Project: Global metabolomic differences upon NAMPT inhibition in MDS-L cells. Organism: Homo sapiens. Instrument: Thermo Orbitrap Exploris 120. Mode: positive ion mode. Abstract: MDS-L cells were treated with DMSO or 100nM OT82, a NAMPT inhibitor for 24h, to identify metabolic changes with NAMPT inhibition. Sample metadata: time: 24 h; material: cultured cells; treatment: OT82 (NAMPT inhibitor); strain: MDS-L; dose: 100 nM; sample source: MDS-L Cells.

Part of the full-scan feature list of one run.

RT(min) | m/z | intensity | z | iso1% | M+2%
0.63 | 436.880 | 7.7e6 | - | - | -
0.63 | 203.223 | 7.5e6 | 1 | 12 | -
0.64 | 232.917 | 1.1e7 | - | - | -
0.64 | 300.905 | 9.8e6 | - | - | -
0.64 | 322.887 | 7.9e6 | - | - | -
0.64 | 254.899 | 5.4e6 | - | - | -
0.64 | 368.892 | 4.5e6 | - | - | -
0.64 | 556.860 | 2.4e6 | - | - | -
0.64 | 352.876 | 1.7e6 | - | - | -
0.64 | 248.891 | 9.6e5 | - | - | -
0.64 | 316.879 | 8.2e5 | - | - | -
0.64 | 186.912 | 7.8e5 | - | - | -
0.64 | 278.923 | 7.1e5 | - | - | -
0.64 | 352.898 | 6.2e6 | - | - | -
0.64 | 420.885 | 5.2e6 | - | - | -
0.64 | 410.856 | 4.0e6 | - | - | -
0.64 | 488.873 | 3.2e6 | - | - | -
0.64 | 312.858 | 2.7e6 | - | - | -
0.64 | 412.853 | 2.7e6 | - | - | -
0.64 | 290.876 | 2.5e6 | - | - | -
0.64 | 244.871 | 1.8e6 | - | - | -
0.64 | 284.910 | 1.8e6 | - | - | -
0.64 | 416.822 | 1.4e6 | - | - | -
0.64 | 614.300 | 1.2e6 | - | - | -
0.64 | 215.223 | 7.6e5 | - | - | -
0.64 | 292.873 | 7.2e5 | - | - | -
0.64 | 426.830 | 5.8e5 | - | - | -
0.65 | 216.923 | 3.2e7 | 1 | 2 | 33
0.65 | 342.869 | 3.4e6 | - | - | -
0.65 | 232.897 | 3.1e6 | - | - | -
0.65 | 274.881 | 3.0e6 | - | - | -
0.65 | 175.119 | 3.0e6 | 1 | 6 | -
0.65 | 219.083 | 2.9e6 | - | - | -
0.65 | 344.866 | 2.2e6 | - | - | -
0.65 | 276.878 | 1.8e6 | - | - | -
0.65 | 148.935 | 1.4e6 | - | - | -
0.65 | 302.829 | 1.4e6 | - | - | -
0.65 | 197.101 | 1.3e6 | - | - | -
0.65 | 234.894 | 1.0e6 | - | - | -
0.65 | 228.037 | 9.9e5 | - | - | -
0.65 | 129.139 | 9.0e5 | - | - | -
0.65 | 406.793 | 8.8e5 | - | - | -
0.65 | 336.834 | 8.2e5 | - | - | -
0.65 | 158.165 | 7.9e5 | - | - | -
0.65 | 348.835 | 6.6e5 | - | - | -
0.65 | 582.273 | 6.3e5 | - | - | -
0.65 | 246.868 | 5.6e5 | - | - | -
0.65 | 206.894 | 1.0e7 | - | - | -
0.65 | 208.891 | 6.5e6 | - | - | -
0.65 | 266.850 | 4.0e6 | - | - | -
0.65 | 264.853 | 4.0e6 | - | - | -
0.65 | 392.796 | 3.6e6 | - | - | -
0.65 | 390.799 | 2.9e6 | - | - | -
0.65 | 332.840 | 2.5e6 | - | - | -
0.65 | 450.754 | 2.5e6 | - | - | -
0.65 | 334.837 | 2.5e6 | - | - | -
0.65 | 394.793 | 1.7e6 | - | - | -
0.65 | 268.847 | 1.4e6 | - | - | -
0.65 | 448.757 | 1.4e6 | - | - | -
0.65 | 222.868 | 1.4e6 | - | - | -
0.65 | 510.710 | 1.2e6 | - | - | -
0.65 | 210.888 | 1.0e6 | - | - | -
0.65 | 224.865 | 9.9e5 | - | - | -
0.65 | 566.672 | 9.2e5 | - | - | -
0.65 | 304.826 | 8.9e5 | - | - | -
0.65 | 466.749 | 7.8e5 | - | - | -
0.65 | 408.790 | 7.4e5 | - | - | -
0.65 | 464.752 | 6.9e5 | - | - | -
0.66 | 206.055 | 6.1e6 | 1 | 5 | -
0.66 | 382.767 | 3.9e6 | - | - | -
0.66 | 324.808 | 3.6e6 | - | - | -
0.66 | 322.811 | 2.5e6 | - | - | -
0.66 | 440.726 | 2.5e6 | - | - | -
0.66 | 380.770 | 2.3e6 | - | - | -
0.66 | 384.764 | 2.2e6 | - | - | -
0.66 | 442.723 | 2.1e6 | - | - | -
0.66 | 326.805 | 1.6e6 | - | - | -
0.66 | 500.681 | 1.6e6 | - | - | -
0.66 | 498.684 | 1.5e6 | - | - | -
0.66 | 438.729 | 1.3e6 | - | - | -
0.66 | 558.640 | 1.1e6 | - | - | -
0.66 | 556.643 | 1.0e6 | - | - | -
0.66 | 444.720 | 8.9e5 | - | - | -
0.66 | 398.741 | 8.2e5 | - | - | -
0.66 | 502.678 | 8.1e5 | - | - | -
0.66 | 192.126 | 7.4e5 | - | - | -
0.66 | 496.687 | 6.9e5 | - | - | -
0.66 | 386.761 | 6.7e5 | - | - | -
0.66 | 616.599 | 6.7e5 | - | - | -
0.66 | 456.700 | 6.6e5 | - | - | -
0.66 | 340.782 | 6.6e5 | - | - | -
0.66 | 614.602 | 6.1e5 | - | - | -
0.66 | 338.785 | 5.6e5 | - | - | -
0.66 | 560.637 | 5.6e5 | - | - | -
0.66 | 400.738 | 5.2e5 | - | - | -
0.66 | 458.697 | 5.2e5 | - | - | -
0.66 | 618.596 | 5.2e5 | - | - | -
0.66 | 80.948 | 3.4e7 | - | - | -
0.66 | 82.945 | 1.3e7 | - | - | -
0.66 | 96.922 | 4.7e6 | - | - | -
0.66 | 98.919 | 1.5e6 | - | - | -
0.66 | 264.014 | 5.4e5 | - | - | -
0.66 | 256.821 | 1.2e7 | - | - | -
0.66 | 254.824 | 8.8e6 | - | - | -
0.66 | 222.889 | 8.8e6 | - | - | -
0.66 | 314.779 | 6.3e6 | - | - | -
0.66 | 280.847 | 6.2e6 | - | - | -
0.66 | 372.738 | 5.5e6 | - | - | -
0.66 | 258.818 | 5.3e6 | - | - | -
0.66 | 430.697 | 4.8e6 | - | - | -
0.66 | 196.865 | 4.7e6 | - | - | -
0.66 | 198.862 | 4.7e6 | - | - | -
0.66 | 374.735 | 4.6e6 | - | - | -
0.66 | 316.777 | 4.4e6 | - | - | -
0.66 | 432.694 | 4.4e6 | - | - | -
0.66 | 138.907 | 4.2e6 | - | - | -
0.66 | 282.844 | 4.2e6 | - | - | -
0.66 | 312.782 | 4.1e6 | - | - | -
0.66 | 338.806 | 3.6e6 | - | - | -
0.66 | 340.803 | 3.6e6 | - | - | -
0.66 | 180.904 | 3.4e6 | - | - | -
0.66 | 398.762 | 3.3e6 | - | - | -
0.66 | 490.653 | 3.2e6 | - | - | -
0.66 | 370.741 | 3.0e6 | - | - | -
0.66 | 456.720 | 2.8e6 | - | - | -
0.66 | 488.656 | 2.8e6 | - | - | -
0.66 | 140.904 | 2.8e6 | - | - | -
0.66 | 434.691 | 2.6e6 | - | - | -
0.66 | 396.765 | 2.6e6 | - | - | -
0.66 | 458.717 | 2.1e6 | - | - | -
0.66 | 428.700 | 2.1e6 | - | - | -
0.66 | 492.650 | 2.1e6 | - | - | -
0.66 | 548.611 | 2.0e6 | - | - | -
0.66 | 514.679 | 2.0e6 | - | - | -
0.66 | 454.723 | 1.8e6 | - | - | -
0.66 | 376.732 | 1.8e6 | - | - | -
0.66 | 546.614 | 1.8e6 | - | - | -
0.66 | 272.795 | 1.8e6 | - | - | -
0.66 | 606.570 | 1.8e6 | - | - | -
0.66 | 516.676 | 1.7e6 | - | - | -
0.66 | 550.608 | 1.7e6 | - | - | -
0.66 | 200.859 | 1.6e6 | - | - | -
0.66 | 400.759 | 1.6e6 | - | - | -
0.66 | 572.638 | 1.5e6 | - | - | -
0.66 | 388.712 | 1.5e6 | - | - | -
0.66 | 318.774 | 1.4e6 | - | - | -
0.66 | 448.668 | 1.3e6 | - | - | -
0.66 | 608.567 | 1.3e6 | - | - | -
0.66 | 574.635 | 1.3e6 | - | - | -
0.66 | 296.821 | 1.2e6 | - | - | -
0.66 | 446.671 | 1.2e6 | - | - | -
0.66 | 270.798 | 1.2e6 | - | - | -
0.66 | 260.815 | 1.2e6 | - | - | -
0.66 | 604.573 | 1.2e6 | - | - | -
0.66 | 342.800 | 1.2e6 | - | - | -
0.66 | 260.862 | 1.1e6 | - | - | -
0.66 | 390.709 | 1.1e6 | - | - | -
0.66 | 486.659 | 1.1e6 | - | - | -
0.66 | 330.753 | 1.1e6 | - | - | -
0.66 | 512.682 | 1.0e6 | - | - | -
0.66 | 632.593 | 1.0e6 | - | - | -
0.66 | 664.528 | 9.8e5 | - | - | -
0.66 | 472.694 | 9.6e5 | - | - | -
0.66 | 630.596 | 9.4e5 | - | - | -
0.66 | 666.526 | 9.4e5 | - | - | -
0.66 | 506.627 | 9.2e5 | - | - | -
0.66 | 298.818 | 9.1e5 | - | - | -
0.66 | 414.736 | 8.9e5 | - | - | -
0.66 | 354.780 | 8.3e5 | - | - | -
0.66 | 634.591 | 8.2e5 | - | - | -
0.66 | 690.552 | 8.2e5 | - | - | -
0.66 | 274.792 | 8.1e5 | - | - | -
0.66 | 332.751 | 8.1e5 | - | - | -
0.66 | 386.715 | 7.8e5 | - | - | -
0.66 | 434.738 | 7.8e5 | - | - | -
0.66 | 782.442 | 7.8e5 | - | - | -
0.66 | 504.630 | 7.5e5 | - | - | -
0.66 | 564.585 | 7.5e5 | - | - | -
0.66 | 494.647 | 7.5e5 | - | - | -
0.66 | 436.688 | 7.4e5 | - | - | -
0.66 | 576.632 | 7.4e5 | - | - | -
0.66 | 784.440 | 7.3e5 | - | - | -
0.66 | 450.665 | 7.2e5 | - | - | -
0.66 | 552.605 | 7.2e5 | - | - | -
0.66 | 474.691 | 7.0e5 | - | - | -
0.66 | 780.446 | 7.0e5 | - | - | -
0.66 | 610.564 | 7.0e5 | - | - | -
0.66 | 518.673 | 6.7e5 | - | - | -
0.66 | 328.756 | 6.7e5 | - | - | -
0.66 | 412.739 | 6.6e5 | - | - | -
0.66 | 688.555 | 6.6e5 | - | - | -
0.66 | 376.780 | 6.5e5 | - | - | -
0.66 | 622.544 | 6.4e5 | - | - | -
0.66 | 530.653 | 6.3e5 | - | - | -
0.66 | 508.624 | 6.3e5 | - | - | -
0.66 | 668.523 | 6.2e5 | - | - | -
0.66 | 460.714 | 6.2e5 | - | - | -
0.66 | 318.821 | 6.1e5 | - | - | -
0.66 | 724.484 | 6.1e5 | - | - | -
0.66 | 570.641 | 6.0e5 | - | - | -
0.66 | 436.735 | 6.0e5 | - | - | -
0.66 | 692.549 | 5.9e5 | - | - | -
0.66 | 316.824 | 5.8e5 | - | - | -
0.66 | 662.531 | 5.7e5 | - | - | -
0.66 | 392.706 | 5.6e5 | - | - | -
0.66 | 562.588 | 5.6e5 | - | - | -
0.66 | 444.674 | 5.4e5 | - | - | -
0.66 | 470.697 | 5.4e5 | - | - | -
0.66 | 532.650 | 5.4e5 | - | - | -
0.66 | 544.617 | 5.3e5 | - | - | -
0.66 | 722.487 | 5.2e5 | - | - | -
0.66 | 566.582 | 5.2e5 | - | - | -
0.67 | 104.107 | 5.3e7 | 1 | 5 | -
0.67 | 184.073 | 1.2e7 | - | - | -
0.67 | 224.886 | 3.0e6 | - | - | -
0.67 | 148.060 | 2.0e6 | - | - | -
0.67 | 203.053 | 1.7e6 | - | - | -
0.67 | 258.865 | 1.7e6 | - | - | -
0.67 | 238.863 | 1.3e6 | - | - | -
0.67 | 147.076 | 1.0e6 | - | - | -
0.67 | 356.777 | 8.9e5 | - | - | -
0.67 | 192.024 | 7.4e5 | - | - | -
0.67 | 265.112 | 6.8e5 | - | - | -
0.67 | 284.841 | 6.8e5 | - | - | -
0.67 | 162.112 | 4.0e6 | - | - | -
0.67 | 205.068 | 7.1e5 | - | - | -
0.67 | 518.721 | 5.3e5 | - | - | -
0.68 | 116.071 | 1.7e7 | 1 | 6 | -
0.68 | 132.077 | 6.2e6 | - | - | -
0.68 | 74.060 | 5.1e6 | - | - | -
0.68 | 146.118 | 7.9e5 | - | - | -
0.68 | 308.091 | 1.1e7 | 1 | 9 | 4
0.68 | 204.123 | 6.0e6 | 1 | 8 | -
0.68 | 330.073 | 5.5e6 | - | - | -
0.68 | 118.086 | 3.7e6 | - | - | -
0.68 | 352.055 | 3.1e6 | - | - | -
0.68 | 374.037 | 2.3e6 | - | - | -
0.68 | 307.083 | 2.0e6 | 2 | 24 | -
0.68 | 192.159 | 1.4e6 | - | - | -
0.68 | 202.180 | 9.7e5 | - | - | -
0.68 | 194.118 | 8.8e5 | - | - | -
0.68 | 472.014 | 6.6e5 | - | - | -
0.68 | 450.032 | 6.4e5 | - | - | -
0.68 | 480.747 | 5.2e5 | - | - | -
0.69 | 164.930 | 2.8e7 | - | - | -
0.69 | 132.102 | 1.5e7 | 1 | 6 | -
0.69 | 86.097 | 3.1e6 | - | - | -
0.69 | 157.035 | 2.6e6 | - | - | -
0.69 | 173.078 | 2.5e6 | - | - | -
0.69 | 182.081 | 1.9e6 | - | - | -
0.69 | 166.086 | 1.7e6 | - | - | -
0.69 | 101.003 | 1.7e6 | - | - | -
0.69 | 130.050 | 1.5e6 | - | - | -
0.69 | 170.081 | 1.4e6 | - | - | -
0.69 | 102.128 | 1.1e6 | - | - | -
0.69 | 150.058 | 1.0e6 | - | - | -
0.69 | 241.155 | 9.6e5 | - | - | -
0.69 | 232.154 | 9.0e5 | - | - | -
0.69 | 218.139 | 8.9e5 | - | - | -
0.69 | 220.019 | 8.7e5 | - | - | -
0.69 | 167.079 | 8.3e5 | - | - | -
0.69 | 460.762 | 7.6e5 | - | - | -
0.69 | 198.037 | 7.1e5 | - | - | -
0.69 | 493.996 | 6.6e5 | - | - | -
0.69 | 178.993 | 5.6e5 | - | - | -
0.69 | 79.021 | 1.1e8 | 1 | 2 | 5
0.69 | 142.948 | 1.5e7 | - | - | -
0.69 | 262.907 | 8.0e6 | - | - | -
0.69 | 342.848 | 3.3e6 | - | - | -
0.69 | 284.889 | 3.1e6 | - | - | -
0.69 | 217.105 | 2.6e6 | 1 | 9 | -
0.69 | 320.866 | 2.2e6 | - | - | -
0.69 | 261.131 | 2.0e6 | 1 | 11 | -
0.69 | 400.806 | 1.4e6 | - | - | -
0.69 | 130.159 | 1.2e6 | 1 | 10 | -
0.69 | 344.845 | 1.1e6 | - | - | -
0.69 | 278.881 | 9.0e5 | - | - | -
0.69 | 402.803 | 8.6e5 | - | - | -
0.69 | 158.922 | 8.3e5 | - | - | -
0.69 | 322.863 | 7.5e5 | - | - | -
0.69 | 240.925 | 7.3e5 | - | - | -
0.69 | 305.157 | 5.3e5 | - | - | -
0.70 | 382.866 | 2.2e6 | - | - | -
0.70 | 404.848 | 1.4e6 | - | - | -
0.70 | 462.807 | 7.3e5 | - | - | -
0.70 | 458.765 | 7.3e5 | - | - | -
0.70 | 502.825 | 5.4e5 | - | - | -
0.70 | 80.021 | 5.3e5 | - | - | -
0.70 | 98.984 | 2.5e7 | - | - | -
0.80 | 240.925 | 5.3e5 | - | - | -
0.80 | 308.091 | 3.5e6 | 1 | 9 | 4
0.80 | 330.073 | 1.0e6 | 1 | 10 | 3
0.80 | 157.035 | 9.5e5 | 1 | 3 | 10
0.80 | 148.043 | 6.0e5 | - | - | -
0.82 | 130.050 | 5.3e5 | 1 | 4 | -
0.88 | 308.091 | 1.7e6 | 1 | 11 | 4
0.89 | 307.083 | 7.1e5 | 2 | 20 | -
0.91 | 130.050 | 6.5e5 | 1 | 6 | -
0.91 | 182.081 | 6.0e5 | 1 | 9 | -
0.94 | 172.977 | 2.5e6 | 1 | 4 | -
0.95 | 86.097 | 1.2e6 | - | - | -
0.96 | 132.102 | 6.0e6 | 1 | 7 | -
1.04 | 100.011 | 1.0e6 | - | - | -
1.14 | 90.526 | 2.3e6 | - | - | -
1.14 | 81.521 | 9.9e5 | - | - | -
1.33 | 119.086 | 6.6e5 | - | - | -
1.34 | 79.018 | 6.4e5 | - | - | -
1.38 | 100.510 | 1.4e6 | - | - | -
1.38 | 98.512 | 1.1e7 | - | - | -
1.38 | 89.507 | 5.5e6 | - | - | -
1.38 | 99.512 | 3.8e6 | - | - | -
1.38 | 110.020 | 2.2e6 | - | - | -
1.38 | 113.964 | 1.8e6 | 1 | 2 | -
1.38 | 141.959 | 1.6e6 | 1 | 3 | 5
1.38 | 182.985 | 1.4e6 | 1 | 6 | -
1.38 | 97.515 | 7.7e5 | - | - | -
1.38 | 99.014 | 7.6e5 | - | - | -
1.38 | 159.969 | 7.3e5 | - | - | -
1.38 | 154.990 | 7.0e5 | 1 | 4 | -
1.38 | 90.507 | 6.4e5 | - | - | -
1.38 | 87.004 | 5.9e5 | - | - | -
1.39 | 158.961 | 5.0e6 | 1 | 3 | 1
1.39 | 176.972 | 1.0e6 | 1 | 4 | -
1.39 | 82.537 | 8.4e5 | - | - | -
1.39 | 171.993 | 8.4e5 | 1 | 4 | -
1.39 | 148.977 | 6.4e5 | - | - | -
1.39 | 130.967 | 6.2e5 | - | - | -
1.42 | 166.086 | 1.5e6 | 1 | 9 | -
1.45 | 127.039 | 5.2e5 | - | - | -
1.66 | 145.050 | 6.6e5 | - | - | -
1.70 | 186.956 | 1.5e6 | 1 | 2 | -
1.72 | 199.988 | 5.1e5 | - | - | -
1.74 | 709.935 | 1.3e6 | - | - | -
1.74 | 710.078 | 1.2e6 | - | - | -
1.74 | 828.090 | 9.8e5 | - | - | -
1.74 | 709.792 | 7.7e5 | - | - | -
1.74 | 710.221 | 7.6e5 | - | - | -
1.74 | 827.923 | 6.3e5 | 3 | 138 | -
1.74 | 828.424 | 5.7e5 | - | - | -
1.74 | 830.589 | 5.1e5 | 3 | 123 | -
1.74 | 712.363 | 8.7e5 | - | - | -
1.74 | 712.220 | 8.6e5 | - | - | -
1.74 | 830.756 | 6.8e5 | - | - | -
1.74 | 712.506 | 6.7e5 | - | - | -
1.74 | 712.077 | 6.3e5 | - | - | -
1.75 | 298.097 | 1.2e6 | 1 | 11 | -
1.75 | 261.131 | 1.2e6 | 1 | 9 | -
1.75 | 239.149 | 1.1e6 | 1 | 12 | -
1.76 | 205.097 | 4.6e6 | 1 | 12 | -
1.76 | 188.071 | 3.7e6 | 1 | 12 | -
1.77 | 100.076 | 6.9e5 | - | - | -
1.78 | 227.175 | 1.1e6 | 1 | 11 | -
1.78 | 779.702 | 7.7e5 | - | - | -
1.78 | 249.157 | 7.5e5 | 1 | 12 | -
1.79 | 779.611 | 8.8e5 | - | - | -
1.79 | 714.643 | 7.6e5 | - | - | -
1.79 | 714.727 | 7.5e5 | - | - | -
1.79 | 714.560 | 6.8e5 | 3 | 78 | -
1.79 | 779.428 | 6.3e5 | - | - | -
1.79 | 779.520 | 6.3e5 | - | - | -
1.79 | 714.477 | 5.6e5 | 3 | 107 | -
1.79 | 857.571 | 5.4e5 | - | - | -
1.79 | 857.371 | 5.4e5 | - | - | -
1.79 | 130.159 | 1.9e6 | 1 | 8 | -
1.80 | 288.069 | 1.5e6 | 2 | 21 | -
1.80 | 241.204 | 4.8e6 | 2 | 30 | -
1.80 | 362.242 | 2.3e6 | 1 | 18 | -
1.81 | 340.260 | 2.1e6 | 1 | 20 | -
1.81 | 475.326 | 2.3e6 | 1 | 25 | -
1.81 | 453.344 | 2.0e6 | 1 | 25 | -
1.81 | 215.125 | 1.5e6 | - | - | -
1.82 | 588.410 | 1.1e6 | - | - | -
1.82 | 283.717 | 1.1e6 | 2 | 32 | -
1.82 | 566.428 | 8.1e5 | - | - | -
1.82 | 180.065 | 1.8e6 | - | - | -
1.83 | 171.099 | 1.4e6 | - | - | -
1.84 | 342.264 | 4.0e6 | 1 | 21 | -
1.84 | 255.120 | 5.8e5 | - | - | -
1.85 | 102.034 | 8.9e5 | - | - | -
1.86 | 98.014 | 5.8e5 | - | - | -
1.87 | 111.519 | 7.6e5 | - | - | -
1.87 | 309.127 | 7.5e5 | 1 | 17 | -
1.87 | 353.117 | 6.7e6 | 1 | 17 | 4
1.88 | 273.167 | 1.4e6 | 1 | 14 | -
1.88 | 137.133 | 5.7e5 | 1 | 9 | -
1.88 | 127.112 | 5.5e5 | - | - | -
1.89 | 404.236 | 7.9e5 | - | - | -
1.89 | 329.160 | 5.3e5 | 1 | 20 | -
1.89 | 246.243 | 1.7e6 | - | - | -
1.89 | 269.136 | 6.5e5 | 1 | 12 | -
1.89 | 115.075 | 3.2e6 | 1 | 7 | -
1.89 | 202.217 | 6.6e5 | 1 | 14 | -
1.90 | 339.142 | 1.2e6 | 1 | 19 | -
1.90 | 114.073 | 5.2e5 | - | - | -
1.91 | 156.991 | 8.0e5 | - | - | -
1.91 | 115.964 | 7.5e5 | - | - | -
1.91 | 111.522 | 1.0e6 | 1 | 14 | 7
1.92 | 403.233 | 3.5e6 | - | - | -
1.92 | 331.209 | 6.9e5 | 1 | 17 | -
1.93 | 213.092 | 4.4e6 | 1 | 4 | -
